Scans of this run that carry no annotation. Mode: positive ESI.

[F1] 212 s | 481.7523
120.0810:100 121.0828:6 143.1179:7 171.1125:25 199.1071:10 217.1350:15 223.1071:77 224.1113:12 227.1018:21 245.1275:15 268.1658:8 326.1701:16 415.2355:7 471.2238:6

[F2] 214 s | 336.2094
86.0975:31 120.0795:85 132.1011:100 167.1172:15 171.1474:55 195.1120:22 197.1288:8 199.1404:44 217.1359:20 245.1268:11 279.1647:14 294.1812:9 296.1992:24 314.1857:12

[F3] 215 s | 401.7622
116.0711:7 166.0589:6 223.1561:11 229.1534:100 230.1564:12 234.1212:7 251.1505:35 261.1319:6 279.1404:5 364.2330:18 365.2334:4 376.1939:8 377.2076:5

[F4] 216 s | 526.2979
116.0701:17 171.0921:31 181.0949:9 215.1399:29 216.1400:9 227.1555:18 229.1534:27 267.1464:10 284.1702:9 312.1677:30 313.1727:9 395.2288:28 413.2190:10 526.2997:100

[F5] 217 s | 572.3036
116.0706:13 171.1485:11 197.0938:21 199.1465:17 217.1341:11 229.1557:100 230.1124:24 230.1560:17 244.1249:15 316.1675:13 344.1564:16 360.1860:11 473.2661:8 572.3074:25

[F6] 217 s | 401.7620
116.0690:19 166.0860:8 211.1373:10 223.1566:8 229.1533:100 230.1185:8 230.1591:18 245.1182:9 249.0932:8 251.1497:28 267.1352:20 364.2342:18 376.1909:14 384.2138:13

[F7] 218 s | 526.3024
110.0736:17 116.0674:33 120.0782:18 171.0909:16 183.1475:16 215.1350:32 227.1494:25 229.1539:100 244.1277:16 245.1117:20 264.1230:17 286.1750:17 395.2276:18 526.2989:82

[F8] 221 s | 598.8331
183.1465:31 217.1358:26 223.1101:33 227.1018:28 229.1575:90 230.1146:36 245.1245:73 245.1920:32 271.1638:37 330.1626:55 342.1747:45 344.1814:100 360.1890:25 583.3242:42

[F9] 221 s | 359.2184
87.0762:25 166.0597:34 167.0671:20 176.0419:20 213.1044:20 229.1551:100 235.1068:22 245.1338:26 251.1367:21 252.1423:20 279.1398:23 280.1492:20 324.2102:29 325.1250:21

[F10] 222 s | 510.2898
116.0690:16 229.1500:9 243.1357:6 245.1181:15 254.1501:7 282.1396:100 283.1494:11 326.2086:8 328.2069:6 367.2310:14 395.1251:9 395.2284:74 396.2207:10 510.2960:14

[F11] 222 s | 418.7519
116.0686:33 166.0547:9 211.1121:8 215.1416:8 223.1456:7 223.1665:8 229.1233:12 229.1523:100 230.0813:9 230.1570:9 268.1083:9 285.1293:15 376.1917:14 398.2116:13

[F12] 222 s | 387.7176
116.0696:14 117.0700:8 120.0709:11 195.0978:7 203.1249:8 215.1196:16 217.1310:8 228.1107:12 229.1546:100 230.1606:11 285.1360:12 302.1596:16 321.1866:9 386.1523:10

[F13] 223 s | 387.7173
171.1380:10 186.0871:12 187.1072:12 203.1180:21 207.1068:9 229.1535:100 230.1320:13 230.1546:25 245.1268:18 255.0991:10 285.1194:15 302.1599:20 342.1860:9 386.1525:11

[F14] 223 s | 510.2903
116.0685:62 185.1623:42 186.1693:17 218.1346:17 229.1541:20 230.1599:26 244.0993:18 245.1122:31 282.1431:49 283.1529:22 331.2000:16 395.2263:100 396.1961:17 396.2323:23

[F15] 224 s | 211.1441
149.0581:7 183.1405:9 184.1443:10 211.1409:100

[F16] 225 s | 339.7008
116.0702:100 117.0753:10 185.0800:5 185.1088:13 195.0908:7 212.1163:55 213.1202:6 223.0841:7 234.1396:5 325.1445:4 325.1989:23 326.2086:7

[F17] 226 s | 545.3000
173.1273:43 183.1474:9 201.1205:60 217.1359:14 229.1525:100 230.1586:11 245.1242:12 263.1376:10 286.1764:28 300.1901:59 301.1978:11 383.2275:68 384.2325:19 463.2529:42

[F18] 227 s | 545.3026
127.0893:13 173.1291:47 201.1241:56 217.1320:29 229.1543:100 230.1550:16 244.1306:13 245.1275:17 286.1762:11 300.1909:40 301.1855:12 383.2306:24 384.2343:21 463.2551:23

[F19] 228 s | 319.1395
108.0539:4 163.0622:3 164.0487:3 175.0868:2 186.0990:2 205.0563:2 231.1265:13 232.1284:3 233.1644:2 259.1111:2 273.1305:3 277.1294:37 278.1312:10 319.1387:100

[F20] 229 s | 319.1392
160.0339:8 163.0544:9 187.1037:10 203.1424:8 204.1344:8 206.1346:8 218.1015:9 231.1176:14 235.0674:7 237.7604:7 259.1215:10 277.1257:45 301.1013:7 319.1388:100

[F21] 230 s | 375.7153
86.0935:13 104.0517:27 116.0693:12 120.0751:17 132.0953:30 170.0912:12 183.1124:42 184.1186:25 229.1168:30 246.1589:13 251.1205:100 261.1606:23 279.1145:64 280.1225:11

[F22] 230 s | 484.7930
116.0717:32 120.0793:25 132.1021:100 133.1041:22 169.1356:37 197.1257:23 199.1066:25 229.1497:27 279.1652:24 298.1779:63 346.2131:14 397.2422:68 468.3246:17 473.2739:48

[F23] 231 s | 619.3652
116.0723:40 185.1615:55 213.1597:52 217.1323:52 229.1545:81 231.1707:31 244.1260:41 312.2283:71 326.2076:32 342.1802:32 344.1809:100 345.1881:41 540.0042:35 558.0153:31

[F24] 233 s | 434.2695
86.0993:25 116.0714:19 120.0825:22 132.0999:100 169.1344:23 197.1293:88 229.1581:19 263.1317:13 279.1704:32 296.1953:69 297.1940:22 342.1751:19 395.2624:68 396.2489:14

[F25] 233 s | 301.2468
116.0682:34 154.1660:28 162.0139:19 169.0083:16 200.1651:17 201.1665:53 205.0769:21 247.1166:100 254.1302:30 255.0774:17 275.1176:32 276.1320:30 299.2433:19 301.2436:94

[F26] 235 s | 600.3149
116.0712:37 179.0565:20 183.1486:56 229.1527:100 245.1113:22 247.1169:87 275.1154:27 312.1572:23 326.2078:54 360.1860:61 372.1644:35 485.2222:38 485.2546:80 486.2442:26

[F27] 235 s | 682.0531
183.1520:33 211.1412:33 217.1319:19 226.1183:18 229.1539:48 263.1357:70 325.1399:37 326.2050:20 353.1353:26 360.1902:100 361.1932:18 653.3637:24 678.3267:19 679.3369:30

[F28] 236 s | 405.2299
100.0752:25 116.0498:23 147.0715:42 159.0703:22 185.1654:35 214.1335:29 224.1421:25 227.0947:29 239.1864:26 244.1299:100 250.2131:27 259.1093:29 342.2090:38 370.2091:50

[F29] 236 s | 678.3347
183.1477:52 211.1427:67 229.1534:31 240.0542:19 244.1353:12 258.0608:74 259.0629:13 325.1371:100 326.1419:22 326.2075:41 353.1332:22 563.2643:21 564.2735:16 678.3332:86

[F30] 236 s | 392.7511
116.0745:27 120.0769:57 132.1024:27 185.1664:60 199.1174:27 213.1614:100 220.0938:27 229.1531:35 230.1568:42 266.2184:28 310.2194:47 312.2007:27 342.1773:38 381.2838:30

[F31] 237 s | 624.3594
201.1232:6 218.1382:6 229.1534:100 230.1186:6 230.1542:6 283.1288:11 360.1942:6 413.9790:5 539.9965:9 621.3366:8 621.9189:6 622.0256:72 622.3197:8 624.3643:9

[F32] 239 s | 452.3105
116.0615:7 136.0765:7 156.0712:8 181.0942:8 186.0713:9 226.1102:9 229.1330:8 229.1550:14 251.0940:8 253.2293:8 368.2315:9 387.2068:9 391.3073:9 452.3074:100

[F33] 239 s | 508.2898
198.0986:11 227.1112:12 229.1496:38 230.1129:11 236.1210:15 252.1481:100 253.1536:22 280.1441:10 365.2458:11 388.2001:13 394.2114:9 411.2378:15 506.2731:10 508.2911:83

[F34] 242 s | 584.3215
116.0694:30 183.1461:19 211.1366:26 227.0975:20 229.1517:36 231.1230:56 232.1293:21 259.1201:32 326.2036:100 344.1588:30 345.1912:18 360.1958:30 441.2667:19 469.2377:23

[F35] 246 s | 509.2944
156.1115:11 178.0467:8 184.0937:12 227.1133:8 229.0748:8 229.1528:32 255.1140:15 281.1490:100 282.1544:18 285.1230:12 326.1873:13 366.2338:28 394.2326:58 395.2305:10

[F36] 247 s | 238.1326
95.0520:1 105.0343:11 117.0608:2 117.0916:10 121.0728:3 123.0404:1 139.0873:2 146.0252:1 163.0740:17 164.0757:2 195.0947:2 221.1110:1 223.1119:4 238.1325:100

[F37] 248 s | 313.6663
86.0955:5 116.0696:62 117.0758:9 160.0515:6 178.0578:20 183.1502:18 188.0461:10 206.0566:16 211.1446:4 217.0753:5 273.1339:100 274.1374:18 301.1288:64 302.1320:21

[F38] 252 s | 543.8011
116.0704:100 117.0744:13 197.1286:6 229.1520:30 230.1601:8 233.1389:24 245.1022:8 245.1292:6 261.1320:11 263.1285:5 358.1858:10 386.1829:8 392.1675:5 505.2091:5

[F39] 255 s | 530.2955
166.0847:15 167.0727:17 179.0795:20 203.1617:15 229.1520:100 230.1636:22 235.1242:19 293.2093:17 295.1867:16 299.1376:22 324.2297:17 450.7043:19 486.1758:14 530.2933:90

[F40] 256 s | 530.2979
167.0595:15 171.0362:14 177.1021:13 199.0726:11 215.1358:14 229.1544:100 230.0972:14 230.1651:13 237.1746:12 271.1388:17 299.1316:19 326.1985:14 431.2220:11 527.2880:18

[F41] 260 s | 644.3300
116.0725:15 187.0743:15 227.1155:27 229.1537:100 255.1092:54 257.1547:25 283.1005:44 360.1928:34 361.1834:15 381.1577:18 416.1944:20 493.2484:49 624.3320:16 644.3270:45

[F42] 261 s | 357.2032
98.9831:26 183.1427:29 191.0567:57 199.0898:38 211.1776:30 215.1412:24 228.1524:33 229.1456:71 230.1588:48 243.1819:27 247.1226:100 275.1080:63 324.2055:24 343.2144:23

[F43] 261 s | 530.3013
155.0817:15 158.0721:24 207.1071:17 229.1534:100 230.1595:19 235.1145:14 245.1150:17 271.0832:14 271.1524:22 272.1429:33 286.1729:20 299.1336:34 300.1439:33 530.3003:54

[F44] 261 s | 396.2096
183.1431:9 229.1547:100 230.1571:20 231.1169:15 232.1281:13 239.0670:10 240.0925:11 258.0644:38 259.0679:13 297.0571:9 305.1307:11 325.1426:53 326.1437:16 353.1386:49

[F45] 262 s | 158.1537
102.0916:5 158.1538:100

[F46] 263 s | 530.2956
206.0530:10 215.1403:20 229.1556:100 230.1593:16 235.1172:37 256.1334:10 273.1394:17 284.1076:10 288.1902:10 301.1334:13 302.1609:12 315.0089:11 399.2152:14 528.2916:9

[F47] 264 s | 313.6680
116.0696:84 117.0696:7 163.0628:6 188.0443:15 190.0669:6 205.0746:11 206.0567:21 211.1429:9 231.1201:18 259.1187:8 273.1321:100 274.1431:6 301.1324:42 302.1304:7

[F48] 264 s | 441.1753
86.0933:23 132.0967:25 148.0389:21 185.0647:34 203.1088:23 230.1141:27 235.1255:24 266.1015:43 266.1297:79 294.1085:29 324.0967:32 402.1710:32 439.3499:21 441.1750:100

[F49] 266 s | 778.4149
246.1407:12 307.1115:59 308.1186:20 359.2297:35 392.1995:23 420.1955:96 421.1981:20 533.2781:100 534.2787:34 647.3233:21 648.3019:17 761.3927:25 762.3970:10 778.4158:91

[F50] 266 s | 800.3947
229.1520:15 344.2041:6 365.1349:5 381.2115:7 460.2516:5 527.2597:10 528.2730:9 598.3071:13 599.3282:6 643.3265:5 670.2894:7 687.3122:27 688.3237:8 800.4005:100

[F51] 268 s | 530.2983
110.0681:25 116.0641:18 133.0655:15 152.0564:15 173.1007:17 206.0550:15 229.1599:100 230.1445:17 255.1161:15 329.0564:17 360.8932:17 379.3138:16 415.1478:20 530.3061:36

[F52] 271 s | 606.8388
144.1010:24 198.1620:24 215.1440:25 252.0776:25 263.1387:32 298.1754:27 315.1118:25 344.1812:100 345.1830:31 358.1945:28 376.2137:28 384.2252:24 392.1936:24 550.1879:27

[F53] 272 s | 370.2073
132.0873:7 132.1012:12 183.1459:12 184.1503:5 188.0434:5 206.0560:10 207.0611:6 211.1447:10 217.0727:5 229.1553:86 230.1618:12 273.1336:100 301.1296:41 302.1353:8

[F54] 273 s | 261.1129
93.0665:20 99.0415:12 136.0769:20 155.0809:14 165.0906:3 177.0514:17 192.9937:11 198.9155:14 220.1116:14 244.0460:14 244.1744:11 261.1140:100

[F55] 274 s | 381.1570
102.0568:26 147.0766:16 163.0725:20 193.1235:18 214.0933:25 229.1526:57 231.1006:16 243.1142:17 301.1349:40 316.0636:18 337.0110:19 339.1926:16 344.1653:19 381.1568:100

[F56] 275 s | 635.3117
116.0736:20 229.1534:6 233.1282:18 245.1332:7 261.1222:26 356.1713:6 357.1807:100 358.1811:24 360.1847:8 376.1784:11 492.2505:10 520.2401:74 521.2480:26 635.3079:48

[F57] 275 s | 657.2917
126.0885:13 177.1049:12 215.0757:15 229.1431:22 245.1103:26 247.1161:15 311.1158:14 397.1738:14 489.2417:18 560.2220:18 560.2611:15 561.2165:18 655.2759:44 657.2872:100

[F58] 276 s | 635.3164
116.0736:30 183.1482:19 229.1393:27 233.1286:42 234.1284:23 249.1506:20 261.1231:46 326.2165:20 357.1547:26 357.1837:100 358.1866:33 359.2511:22 520.2371:28 521.2452:23

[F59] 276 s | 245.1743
95.0884:72 113.1006:99 115.0763:100 132.1021:49 208.0858:33 209.1356:42 210.8216:46 227.0845:52 227.1485:53

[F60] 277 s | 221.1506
81.0704:12 165.0518:5 172.1213:13 176.0854:12 205.1400:12 221.1518:100

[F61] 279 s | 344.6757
116.0689:62 183.1525:17 197.1219:12 211.1432:20 222.0677:68 240.0760:29 241.0729:12 257.0233:11 280.0924:17 309.1842:13 321.0308:14 327.1599:15 335.1442:100 336.1525:71

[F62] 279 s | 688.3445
183.1452:38 188.0440:22 229.1531:23 240.0776:33 244.1292:23 268.0673:33 326.2034:82 327.2108:21 335.1453:100 336.1503:32 363.1445:39 573.2230:30 573.2743:64 688.3547:28

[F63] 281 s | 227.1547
105.0363:9 136.0986:21 149.1345:13 163.8973:7 166.0522:8 181.0987:5 204.0198:4 207.1293:8 209.1523:10 211.1039:10 212.1275:6 227.1556:100

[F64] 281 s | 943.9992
147.0700:29 159.0311:25 205.1605:25 208.1804:23 245.1110:23 247.2035:28 323.1047:26 423.3655:100 424.3618:35 441.3791:80 442.3748:47 600.4017:33 617.4050:23 635.4211:26

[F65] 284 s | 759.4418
217.1324:28 229.1586:15 245.1265:43 246.1784:20 259.1760:34 279.1827:17 318.1758:15 326.1689:20 344.1828:28 354.1492:18 376.2193:14 473.2749:100 474.2877:66 759.4372:43

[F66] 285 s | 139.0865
84.0465:16 109.0736:13 121.0734:22 121.0992:11 139.0886:100

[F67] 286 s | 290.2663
86.0946:78 110.0744:66 116.0636:100 161.0760:41 191.0711:32 223.1552:41 242.2312:93 243.2466:71 245.1452:21 251.1477:73 273.0399:63

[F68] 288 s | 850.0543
189.0500:9 471.9753:10 508.2496:11 514.8456:10 532.2979:10 541.9487:13 558.2668:9 563.9671:11 593.9650:12 675.9597:20 807.9107:11 807.9992:100 808.9593:13 809.0216:16

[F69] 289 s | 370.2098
132.1021:7 136.0711:7 211.1321:10 229.1543:100 230.1539:23 231.1064:9 232.1269:11 273.1070:13 273.1351:29 274.1367:9 301.1302:28 302.1382:8 323.1020:9 357.1765:8

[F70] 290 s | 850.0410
198.1185:11 216.9836:10 242.1682:8 245.9468:13 247.9453:10 564.9766:11 584.0117:10 586.2697:9 675.9687:23 693.9859:12 808.0045:100 808.9711:15 809.0267:21 850.0518:42

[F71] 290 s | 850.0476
171.0814:9 238.9570:9 245.9334:9 277.1317:10 434.0602:10 434.8483:11 448.9524:10 455.8615:10 471.9846:9 563.9688:16 807.9993:100 808.9504:13 809.0054:11 850.0469:44

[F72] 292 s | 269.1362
159.0985:9 183.1316:3 210.2475:6 211.1382:7 219.0830:8 269.1342:100

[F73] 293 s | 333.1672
87.0975:11 174.1266:16 220.1315:37 263.1491:8 288.0308:9 292.8751:12 313.0538:7 314.0258:14 316.0607:13 316.2502:11 331.2155:8 331.3017:6 333.1715:100

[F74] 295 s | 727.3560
116.0702:14 183.1531:18 211.1401:38 233.0785:31 244.1258:16 261.0738:86 262.0818:32 326.2056:100 374.1606:97 375.1633:15 402.1520:41 537.2372:14 612.3076:19 727.3612:27

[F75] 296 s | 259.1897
95.0815:18 99.0777:14 107.0841:18 164.9302:12 177.1671:28 188.1467:19 195.1777:4 213.0553:4 219.1037:31 221.8888:13 230.0209:15 243.0402:13 259.1869:100

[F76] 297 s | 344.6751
88.1086:8 116.0515:23 116.0707:100 167.0627:10 183.1461:20 227.1074:8 234.1506:13 267.0804:9 268.0717:41 269.0767:10 304.1032:9 328.1801:8 335.1557:76 336.1608:13

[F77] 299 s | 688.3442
116.0681:14 183.1485:32 211.1457:36 250.0592:13 268.0705:30 326.2061:100 327.2068:19 335.1511:65 336.1540:14 363.1455:29 364.1442:12 460.1924:10 573.2781:23 688.3407:24

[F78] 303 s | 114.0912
113.9680:7 114.0655:26 114.0908:100

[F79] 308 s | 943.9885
230.1143:20 247.1383:29 251.0728:26 255.1065:19 267.0947:28 303.1182:23 360.2027:20 395.2390:25 581.3235:27 583.2314:22 637.3347:23 714.1951:22 897.3336:22 943.9810:100

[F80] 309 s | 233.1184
129.0871:68 233.1151:100

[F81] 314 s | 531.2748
118.0828:15 119.0872:100 120.0868:14 133.0648:47 187.1380:8 229.1012:8 229.1415:8 235.1496:9 263.1275:27 308.1208:13 397.2002:24 411.1916:8 444.8684:9 531.2736:35

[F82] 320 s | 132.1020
88.4435:5 132.1010:100

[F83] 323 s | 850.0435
214.1228:9 228.8923:7 231.0946:8 236.9451:8 237.9438:8 299.9031:8 411.9235:9 563.9709:26 565.9562:8 739.3427:7 807.7747:8 808.0106:100 809.0012:11 850.0406:21

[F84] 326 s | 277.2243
86.0951:92 113.1051:68 130.0826:49 149.0096:100 217.1012:74 229.9424:70 236.8786:67 241.2217:62 243.0072:14 251.1179:38 267.1487:54

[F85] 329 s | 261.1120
222.1483:98 243.1642:64 244.0968:70 245.0741:100

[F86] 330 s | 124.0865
123.0426:28 123.0863:25 124.0396:29 124.0844:100

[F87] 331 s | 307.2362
139.1539:25 220.2056:15 249.1438:12 261.1334:12 262.9676:11 286.0797:21 289.2275:42 290.1395:12 290.2220:18 307.2379:100

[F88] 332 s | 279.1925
105.0708:39 149.0237:81 220.1102:35 251.1539:56 252.9467:100

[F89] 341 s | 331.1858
80.9445:11 95.0859:14 222.9830:8 223.0617:7 264.9554:11 276.1560:12 279.2257:8 283.0263:13 307.0468:12 313.2466:8 313.3249:8 315.2375:14 329.2037:14 331.1826:100

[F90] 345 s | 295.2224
79.0518:15 137.0547:12 151.0805:17 165.0537:14 193.1157:11 221.1199:100 248.8956:11 276.2565:11 277.1731:62 278.1045:11 278.1788:13 278.2105:12 293.2299:13 293.2669:10

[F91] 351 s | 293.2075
151.1173:5 165.0227:8 180.0700:7 217.0680:6 221.0750:5 233.1073:8 233.1302:5 233.1583:4 248.1997:5 251.1163:7 269.0869:5 291.1894:7 291.2555:8 293.2042:100

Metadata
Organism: Staphylococcus epidermidis
Acquired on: maXis
Preparation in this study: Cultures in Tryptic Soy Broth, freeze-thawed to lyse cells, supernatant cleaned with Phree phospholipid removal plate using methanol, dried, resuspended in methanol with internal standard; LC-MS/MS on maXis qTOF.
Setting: healthy human skin isolate
Extract: methanol
Medium: Tryptic Soy Broth
Material: bacterial culture supernatant extract
Project: Staphylococcus healthy skin isolates
